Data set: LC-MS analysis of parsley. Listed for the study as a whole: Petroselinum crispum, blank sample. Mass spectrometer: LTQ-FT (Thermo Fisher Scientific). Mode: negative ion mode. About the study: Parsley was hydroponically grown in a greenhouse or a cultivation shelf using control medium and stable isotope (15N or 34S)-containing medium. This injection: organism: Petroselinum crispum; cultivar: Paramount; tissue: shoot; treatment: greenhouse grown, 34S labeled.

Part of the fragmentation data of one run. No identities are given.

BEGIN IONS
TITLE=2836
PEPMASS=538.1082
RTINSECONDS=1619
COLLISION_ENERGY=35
470.238 100
520.135 97
452.203 41
502.203 37
409.008 35
341.167 32
504.252 30
373.132 20
519.446 18
383.199 17
375.143 16
486.170 15
323.275 13
254.110 12
463.117 10
426.130 9
484.268 9
437.215 7
395.218 7
458.268 7
494.304 6
440.091 5
END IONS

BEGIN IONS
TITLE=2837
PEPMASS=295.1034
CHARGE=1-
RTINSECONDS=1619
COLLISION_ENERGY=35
251.186 100
135.045 4
118.991 3
113.013 3
END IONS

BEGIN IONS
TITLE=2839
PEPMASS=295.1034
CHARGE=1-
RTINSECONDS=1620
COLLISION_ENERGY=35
118.980 100
112.930 96
249.101 72
88.978 63
100.904 56
143.001 50
130.903 32
178.977 28
161.007 19
133.028 19
148.911 12
125.079 10
86.941 7
115.094 5
94.938 4
180.885 3
END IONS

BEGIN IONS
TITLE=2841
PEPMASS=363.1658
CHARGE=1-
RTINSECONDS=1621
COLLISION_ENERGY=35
201.006 100
178.898 85
161.040 81
317.156 39
295.179 32
143.016 29
113.012 23
118.956 19
126.975 16
234.970 13
125.068 10
345.213 7
149.092 7
130.910 7
183.070 6
147.061 5
333.259 5
243.133 5
319.363 4
165.008 4
327.283 4
159.057 3
END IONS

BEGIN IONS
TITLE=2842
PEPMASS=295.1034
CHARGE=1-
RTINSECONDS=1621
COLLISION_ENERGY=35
251.108 100
113.019 5
118.853 4
253.213 3
END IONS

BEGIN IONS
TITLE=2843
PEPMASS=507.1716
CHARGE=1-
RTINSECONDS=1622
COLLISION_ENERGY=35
459.096 100
293.177 98
489.272 97
471.240 23
233.093 14
191.025 4
END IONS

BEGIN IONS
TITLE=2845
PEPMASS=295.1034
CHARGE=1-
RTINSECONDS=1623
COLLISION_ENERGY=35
118.873 100
113.015 84
100.952 63
249.012 60
88.979 60
143.041 53
178.946 32
130.983 26
133.054 19
160.920 18
86.889 8
124.915 6
115.030 5
85.054 5
94.915 4
180.999 3
END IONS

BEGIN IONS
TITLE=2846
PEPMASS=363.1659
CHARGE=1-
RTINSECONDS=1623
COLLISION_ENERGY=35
201.140 100
178.897 62
161.096 45
317.197 38
142.970 25
113.040 24
235.111 22
295.207 15
127.133 14
118.994 12
345.061 7
319.340 7
158.951 7
131.035 6
182.957 6
164.908 5
125.028 5
327.095 4
147.102 4
263.166 3
END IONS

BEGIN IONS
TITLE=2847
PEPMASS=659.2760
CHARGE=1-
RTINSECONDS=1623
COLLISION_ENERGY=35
295.098 100
641.188 8
551.689 5
387.224 3
575.203 3
END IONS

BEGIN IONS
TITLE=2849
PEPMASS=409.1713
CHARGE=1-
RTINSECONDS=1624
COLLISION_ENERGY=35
364.288 100
363.193 16
178.905 6
END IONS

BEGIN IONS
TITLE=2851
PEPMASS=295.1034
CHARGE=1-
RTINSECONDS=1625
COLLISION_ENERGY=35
119.020 100
112.969 86
100.939 81
88.970 73
143.043 56
249.052 46
160.891 26
130.983 26
178.915 25
133.024 23
148.881 15
125.039 9
87.040 8
94.994 6
181.152 5
115.130 4
277.009 3
84.992 3
END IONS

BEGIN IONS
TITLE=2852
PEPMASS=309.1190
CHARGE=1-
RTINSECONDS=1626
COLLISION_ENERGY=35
263.019 100
147.047 55
129.013 33
161.048 28
112.901 26
118.980 24
179.031 23
217.126 23
101.067 21
142.979 15
291.077 15
145.982 14
249.059 13
272.169 12
243.087 8
273.077 8
254.163 7
125.009 6
265.195 6
255.167 5
267.105 5
162.012 4
END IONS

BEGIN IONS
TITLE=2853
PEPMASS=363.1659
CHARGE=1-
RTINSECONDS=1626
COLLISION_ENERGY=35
161.029 100
201.053 83
178.968 73
317.063 55
112.974 39
235.130 35
143.034 25
295.136 24
119.014 17
127.051 17
319.163 16
182.990 13
131.013 7
165.108 6
327.312 5
125.007 4
344.831 4
158.934 4
149.055 4
154.879 4
END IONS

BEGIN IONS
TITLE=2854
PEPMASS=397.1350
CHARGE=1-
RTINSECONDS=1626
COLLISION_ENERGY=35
379.179 100
221.128 60
337.085 35
175.074 22
351.164 22
335.356 19
233.159 19
353.212 12
112.966 12
157.023 12
361.252 10
279.263 9
161.112 7
350.194 5
125.073 5
129.040 5
307.182 4
367.077 4
299.236 4
154.089 3
END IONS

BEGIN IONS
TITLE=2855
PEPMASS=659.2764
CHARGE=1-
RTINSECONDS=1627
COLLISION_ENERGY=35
295.218 100
641.248 22
623.241 7
283.237 6
316.974 5
357.379 4
491.384 4
642.223 4
408.199 4
497.187 3
342.990 3
END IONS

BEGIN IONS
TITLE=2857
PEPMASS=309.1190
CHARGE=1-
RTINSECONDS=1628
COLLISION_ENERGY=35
263.156 100
146.963 83
129.097 41
118.992 39
217.091 35
179.038 29
161.012 27
146.075 24
100.942 24
245.184 22
113.000 21
143.031 19
291.217 18
249.224 9
130.928 8
243.175 7
273.115 6
255.052 5
89.047 4
271.972 4
290.054 4
265.307 4
END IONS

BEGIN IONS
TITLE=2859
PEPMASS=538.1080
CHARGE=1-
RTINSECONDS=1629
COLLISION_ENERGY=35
470.267 100
520.180 83
452.207 43
502.141 35
409.139 30
341.166 30
504.109 25
375.125 25
519.476 23
383.240 19
254.157 18
484.244 16
373.215 15
323.144 13
426.307 9
437.159 9
463.177 9
486.123 8
408.154 7
272.245 6
197.008 6
395.220 5
END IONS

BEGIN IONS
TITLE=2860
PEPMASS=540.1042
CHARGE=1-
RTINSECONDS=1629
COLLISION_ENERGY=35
470.214 100
522.138 92
504.108 59
452.135 39
375.114 38
411.100 35
341.146 30
521.264 26
471.235 22
486.094 20
254.082 20
383.194 15
503.348 13
323.168 13
453.203 11
439.230 11
426.323 9
272.112 7
324.072 7
342.230 7
465.074 6
505.234 6
END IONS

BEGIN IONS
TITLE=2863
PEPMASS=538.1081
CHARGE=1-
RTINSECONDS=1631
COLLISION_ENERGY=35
470.157 100
520.128 96
452.182 40
502.123 34
341.109 32
504.068 32
409.160 31
373.128 19
375.133 17
254.121 15
383.279 14
323.069 12
486.158 9
519.092 9
484.142 9
437.217 8
463.183 7
408.266 7
426.217 7
197.155 7
471.291 6
395.139 6
END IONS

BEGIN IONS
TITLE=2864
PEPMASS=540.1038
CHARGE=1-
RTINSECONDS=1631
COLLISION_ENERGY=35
470.169 100
522.230 88
504.013 68
375.162 40
452.147 39
341.128 33
521.223 29
411.118 25
486.190 25
471.266 24
254.142 17
383.145 17
323.124 15
453.143 13
426.286 11
439.252 10
465.137 9
505.127 9
460.241 8
324.040 8
410.095 7
342.191 7
END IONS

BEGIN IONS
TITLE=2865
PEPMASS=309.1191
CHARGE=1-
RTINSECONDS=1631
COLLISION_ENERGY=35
147.130 100
263.181 75
129.058 42
113.013 34
119.005 32
179.015 27
217.166 23
101.018 19
146.021 16
143.096 15
291.171 14
245.278 12
161.053 11
290.076 8
189.168 6
255.052 6
272.086 6
273.178 5
278.711 5
243.163 5
201.098 5
130.895 4
END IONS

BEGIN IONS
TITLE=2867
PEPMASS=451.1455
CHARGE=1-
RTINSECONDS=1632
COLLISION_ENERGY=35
433.099 100
405.050 83
331.091 53
365.206 52
364.134 38
307.065 26
413.479 25
314.309 23
407.257 22
383.180 19
433.848 18
362.966 13
318.751 10
212.866 10
361.238 9
128.014 9
352.900 9
309.260 9
207.152 8
229.973 8
347.233 7
415.213 7
END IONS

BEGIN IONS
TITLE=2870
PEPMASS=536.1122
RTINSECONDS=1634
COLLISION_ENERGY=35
470.259 100
518.057 94
502.201 63
452.224 37
373.155 36
407.088 33
341.226 28
484.104 24
254.093 19
383.179 16
323.204 14
435.173 10
395.053 8
458.240 7
272.149 7
426.295 6
440.249 6
461.276 6
197.071 5
474.222 5
433.258 5
500.268 4
END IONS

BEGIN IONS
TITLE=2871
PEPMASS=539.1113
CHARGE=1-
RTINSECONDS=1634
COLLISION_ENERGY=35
470.202 100
520.136 91
452.119 40
502.177 33
471.241 33
341.175 31
409.214 30
521.224 29
504.190 26
375.194 17
254.085 16
373.142 16
323.205 14
383.202 13
453.152 13
484.072 13
505.131 12
503.384 12
486.214 11
437.202 10
463.145 9
321.996 8
END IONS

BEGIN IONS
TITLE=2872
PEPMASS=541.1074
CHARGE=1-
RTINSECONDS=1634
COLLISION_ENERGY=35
522.123 100
470.201 93
504.107 59
471.242 43
452.186 37
523.153 36
375.173 34
411.166 34
341.159 32
505.193 27
486.120 22
453.206 20
254.094 16
323.190 12
342.158 11
383.232 11
426.283 10
487.126 10
376.188 10
324.164 9
439.263 9
272.210 8
END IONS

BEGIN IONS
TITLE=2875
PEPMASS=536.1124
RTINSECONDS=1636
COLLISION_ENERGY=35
470.284 100
518.136 95
502.215 56
452.219 43
373.150 34
407.029 30
341.175 27
484.222 22
254.141 19
383.194 17
323.113 14
435.297 9
426.199 8
197.151 7
461.064 7
458.200 6
271.993 6
434.229 6
395.217 6
408.221 5
440.168 5
433.172 4
END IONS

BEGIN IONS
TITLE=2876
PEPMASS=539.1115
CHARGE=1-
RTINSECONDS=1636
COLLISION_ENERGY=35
470.249 100
520.099 93
409.036 35
452.190 35
502.233 32
471.217 31
504.127 31
521.068 28
341.212 27
254.069 18
373.170 15
383.127 15
375.190 14
453.264 12
323.170 11
503.132 10
486.162 10
484.181 10
463.142 9
505.264 9
437.163 8
426.279 7
END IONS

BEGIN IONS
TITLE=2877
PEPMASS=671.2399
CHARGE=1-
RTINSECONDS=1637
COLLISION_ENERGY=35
295.183 100
329.139 6
616.907 4
END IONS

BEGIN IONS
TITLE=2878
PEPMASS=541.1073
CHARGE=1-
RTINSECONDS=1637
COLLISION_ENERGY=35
470.167 100
522.103 99
504.145 59
452.208 37
375.137 35
411.109 34
341.199 30
523.147 23
471.224 23
486.136 19
254.118 16
505.149 15
453.177 14
383.243 13
323.138 13
439.154 9
465.139 8
426.249 8
324.148 7
376.155 7
272.155 7
342.209 7
END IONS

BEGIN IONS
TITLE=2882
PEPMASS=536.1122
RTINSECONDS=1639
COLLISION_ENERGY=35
470.196 100
518.062 99
502.224 51
452.244 37
373.174 34
341.204 30
407.166 26
484.214 25
254.079 17
323.223 17
383.223 13
435.278 8
461.177 7
395.036 7
500.141 7
320.130 6
406.441 6
458.285 6
426.232 6
178.946 5
440.192 5
357.179 5
END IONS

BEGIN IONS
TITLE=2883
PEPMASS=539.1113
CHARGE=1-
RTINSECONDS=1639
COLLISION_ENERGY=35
470.165 100
520.124 93
502.141 36
452.242 31
341.130 29
409.222 27
504.189 26
471.257 20
521.203 18
254.074 17
375.178 16
373.217 15
323.135 13
383.186 12
484.099 11
453.290 10
437.172 9
486.229 8
463.167 8
426.219 8
197.008 7
505.130 6
END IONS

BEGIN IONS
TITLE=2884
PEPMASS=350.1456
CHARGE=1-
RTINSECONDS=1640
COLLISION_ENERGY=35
188.058 100
230.104 18
184.177 15
170.146 6
142.115 6
172.109 4
END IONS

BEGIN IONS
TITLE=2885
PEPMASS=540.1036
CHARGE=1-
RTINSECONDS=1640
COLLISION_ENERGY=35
470.148 100
522.096 88
504.151 60
471.214 44
523.103 40
375.121 36
452.141 33
341.116 32
411.085 30
505.219 25
486.190 23
254.145 19
453.122 19
383.167 15
323.176 14
342.146 13
376.191 11
487.191 10
324.137 10
465.237 9
412.183 8
439.131 8
END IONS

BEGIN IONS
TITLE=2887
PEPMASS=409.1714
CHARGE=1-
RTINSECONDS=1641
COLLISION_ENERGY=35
363.165 100
178.988 11
END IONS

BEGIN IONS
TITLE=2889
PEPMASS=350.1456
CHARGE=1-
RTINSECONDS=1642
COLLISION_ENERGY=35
188.037 100
184.101 16
230.147 15
142.122 6
170.113 6
172.121 5
END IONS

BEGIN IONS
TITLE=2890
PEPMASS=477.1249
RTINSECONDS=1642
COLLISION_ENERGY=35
337.167 100
459.145 58
277.065 41
319.074 27
217.136 22
301.237 18
175.005 17
429.138 16
417.282 16
156.996 15
287.144 14
427.169 14
138.982 9
441.260 7
283.103 6
143.068 6
445.281 6
415.150 6
161.002 5
431.312 5
180.986 5
219.101 5
END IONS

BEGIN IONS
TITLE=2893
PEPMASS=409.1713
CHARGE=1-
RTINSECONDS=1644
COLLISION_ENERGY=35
363.126 100
178.988 6
END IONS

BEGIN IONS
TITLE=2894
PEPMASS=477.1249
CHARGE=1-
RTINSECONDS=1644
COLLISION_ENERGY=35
337.178 100
277.114 43
459.246 39
319.107 31
217.081 22
429.101 21
156.952 19
174.971 19
301.089 16
417.205 16
160.994 14
287.100 13
139.012 8
293.143 7
441.197 7
201.056 7
458.422 6
415.006 6
427.136 5
433.039 5
258.909 5
180.980 5
END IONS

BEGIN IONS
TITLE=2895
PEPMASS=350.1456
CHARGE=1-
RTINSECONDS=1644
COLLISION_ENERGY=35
188.056 100
184.081 15
230.131 15
142.052 6
170.054 5
172.157 4
END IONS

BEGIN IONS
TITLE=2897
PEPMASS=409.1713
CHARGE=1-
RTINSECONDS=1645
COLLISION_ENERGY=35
364.236 100
363.323 10
179.019 5
END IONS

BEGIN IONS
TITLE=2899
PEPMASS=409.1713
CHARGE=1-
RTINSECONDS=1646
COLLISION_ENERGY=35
363.182 100
178.917 5
END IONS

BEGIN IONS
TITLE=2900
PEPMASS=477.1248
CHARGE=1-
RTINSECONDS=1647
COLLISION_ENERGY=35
337.178 100
459.179 48
277.108 45
319.122 21
429.221 21
417.175 19
216.996 16
301.111 16
174.978 15
156.979 12
441.016 12
287.119 12
431.152 9
161.115 8
427.203 7
275.186 7
201.104 6
415.086 6
433.176 6
308.304 6
259.049 5
293.094 5
END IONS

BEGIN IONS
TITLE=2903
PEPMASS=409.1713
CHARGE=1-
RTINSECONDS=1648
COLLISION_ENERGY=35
364.259 100
363.238 15
179.897 4
178.975 4
END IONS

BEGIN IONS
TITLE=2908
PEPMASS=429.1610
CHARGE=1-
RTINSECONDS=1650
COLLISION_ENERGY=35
383.197 100
411.186 9
END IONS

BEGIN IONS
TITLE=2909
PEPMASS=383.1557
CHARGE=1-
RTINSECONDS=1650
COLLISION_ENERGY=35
251.157 100
161.023 13
337.252 6
293.321 3
233.033 3
END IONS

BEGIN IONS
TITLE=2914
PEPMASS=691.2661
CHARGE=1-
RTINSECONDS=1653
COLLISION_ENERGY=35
295.083 100
673.226 6
669.715 5
507.220 4
END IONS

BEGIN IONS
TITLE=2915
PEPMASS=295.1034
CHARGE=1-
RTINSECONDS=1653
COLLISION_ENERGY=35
118.880 100
112.942 74
100.908 73
113.941 58
120.005 43
130.945 36
131.878 36
89.900 33
144.013 32
143.007 32
101.879 28
134.143 25
178.923 25
179.942 23
162.031 21
160.850 19
252.222 16
149.959 16
124.909 12
133.097 9
86.971 9
164.038 9
END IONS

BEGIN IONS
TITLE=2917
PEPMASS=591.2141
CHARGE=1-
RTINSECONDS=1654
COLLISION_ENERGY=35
295.124 100
545.149 4
END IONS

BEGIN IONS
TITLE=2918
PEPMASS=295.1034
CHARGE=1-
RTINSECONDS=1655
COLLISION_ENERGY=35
118.918 100
113.096 57
119.935 48
88.954 47
114.047 46
100.960 43
143.086 33
101.989 28
90.082 26
131.056 24
144.033 24
131.980 17
178.782 16
133.107 15
149.128 15
179.878 11
164.021 10
161.084 10
161.986 9
133.998 7
150.191 6
124.972 6
END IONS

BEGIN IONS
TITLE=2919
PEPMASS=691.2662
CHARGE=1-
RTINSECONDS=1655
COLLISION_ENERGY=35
295.155 100
673.430 13
587.299 4
674.301 4
645.074 4
293.113 4
667.380 3
END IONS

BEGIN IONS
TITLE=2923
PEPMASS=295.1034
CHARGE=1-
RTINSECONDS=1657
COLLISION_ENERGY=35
118.968 100
89.001 79
113.031 76
100.948 63
142.900 53
131.012 25
178.984 23
133.031 22
160.918 18
148.898 13
86.951 8
124.845 7
180.908 7
249.123 4
94.973 3
END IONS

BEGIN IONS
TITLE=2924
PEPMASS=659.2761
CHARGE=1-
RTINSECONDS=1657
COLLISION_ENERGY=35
295.225 100
483.220 5
613.241 4
641.284 4
317.017 4
430.994 3
496.086 3
END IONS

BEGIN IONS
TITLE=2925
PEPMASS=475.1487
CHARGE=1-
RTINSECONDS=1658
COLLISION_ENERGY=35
429.150 100
411.250 39
295.144 34
457.017 31
431.365 18
191.079 16
447.181 13
346.260 10
414.900 9
385.174 8
223.173 8
311.043 7
249.244 6
308.158 5
413.075 5
313.214 5
395.221 5
312.171 5
393.236 5
251.114 5
357.241 4
409.050 4
END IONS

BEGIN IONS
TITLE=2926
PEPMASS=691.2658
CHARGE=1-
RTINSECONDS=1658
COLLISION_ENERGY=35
295.128 100
345.049 20
465.022 10
647.250 8
283.057 6
608.295 5
253.996 5
368.345 5
515.236 5
216.132 4
332.968 4
655.044 4
431.383 4
364.099 3
END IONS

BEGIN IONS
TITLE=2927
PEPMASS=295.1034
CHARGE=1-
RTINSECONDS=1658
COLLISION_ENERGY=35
112.907 100
118.863 91
88.948 73
100.910 73
143.978 52
119.995 49
114.114 43
164.084 42
142.967 41
130.996 35
102.012 32
179.148 27
180.139 22
134.039 21
89.994 19
180.965 14
133.062 14
160.993 14
125.041 13
252.019 13
278.027 12
132.018 12
END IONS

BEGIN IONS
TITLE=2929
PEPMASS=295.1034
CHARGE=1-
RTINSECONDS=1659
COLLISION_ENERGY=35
118.985 100
112.946 93
100.906 72
89.015 59
143.068 47
161.000 37
178.945 30
130.958 26
132.973 20
181.133 13
148.974 12
249.108 11
124.959 8
86.916 6
94.980 4
114.971 4
END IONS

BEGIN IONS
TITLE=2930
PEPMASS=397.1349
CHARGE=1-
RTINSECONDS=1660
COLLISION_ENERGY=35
379.230 100
221.044 92
337.159 48
335.228 35
175.060 30
378.314 21
351.152 19
161.097 19
294.131 19
112.885 18
157.000 13
149.030 11
264.234 10
263.042 9
279.146 8
361.174 7
293.163 7
233.091 7
191.026 7
130.943 6
150.074 6
142.931 6
END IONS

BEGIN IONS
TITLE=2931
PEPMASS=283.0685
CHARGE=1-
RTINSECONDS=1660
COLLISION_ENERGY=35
150.949 100
END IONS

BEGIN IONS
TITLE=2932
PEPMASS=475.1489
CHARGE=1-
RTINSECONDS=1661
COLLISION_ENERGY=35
429.029 100
295.169 41
431.044 34
223.217 23
446.924 19
457.096 19
391.158 14
249.187 12
443.303 12
254.121 11
411.298 10
313.238 10
345.919 8
191.090 8
291.285 8
445.303 8
386.021 8
307.709 7
163.098 7
233.142 7
393.019 7
251.172 6
END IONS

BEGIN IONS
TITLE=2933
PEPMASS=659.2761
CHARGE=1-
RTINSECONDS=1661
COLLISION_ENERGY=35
295.189 100
641.103 23
343.335 10
622.407 6
597.377 6
262.868 6
569.417 6
330.948 5
275.091 5
387.141 4
616.208 4
509.232 4
515.031 4
615.367 4
527.326 3
600.780 3
450.254 3
524.652 3
483.327 3
END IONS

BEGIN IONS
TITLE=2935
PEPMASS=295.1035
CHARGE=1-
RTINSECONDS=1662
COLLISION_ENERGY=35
119.000 100
113.006 86
88.967 71
101.005 66
143.036 54
179.035 46
181.037 31
160.986 28
133.049 26
130.961 24
249.087 19
148.999 17
124.886 11
86.907 10
277.125 9
251.036 7
94.986 6
85.095 6
235.159 5
114.842 3
153.993 3
END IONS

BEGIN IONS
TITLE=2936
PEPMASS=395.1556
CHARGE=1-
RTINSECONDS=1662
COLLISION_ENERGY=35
379.160 100
221.010 68
337.090 55
160.963 32
156.963 30
378.355 30
351.319 29
174.946 29
335.181 26
113.005 20
294.197 17
264.160 14
233.951 14
361.238 12
232.825 12
149.038 12
278.990 10
353.329 10
149.958 8
293.123 8
125.078 8
295.066 7
END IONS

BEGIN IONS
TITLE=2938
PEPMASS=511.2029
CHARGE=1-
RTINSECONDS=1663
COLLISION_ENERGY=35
493.268 100
335.222 87
465.139 50
451.237 34
174.954 14
431.231 9
373.114 9
405.142 8
393.188 8
419.200 8
475.329 8
157.084 7
217.194 7
161.027 7
467.152 6
478.995 6
375.158 5
295.154 5
437.283 4
159.067 4
465.775 4
331.324 3
END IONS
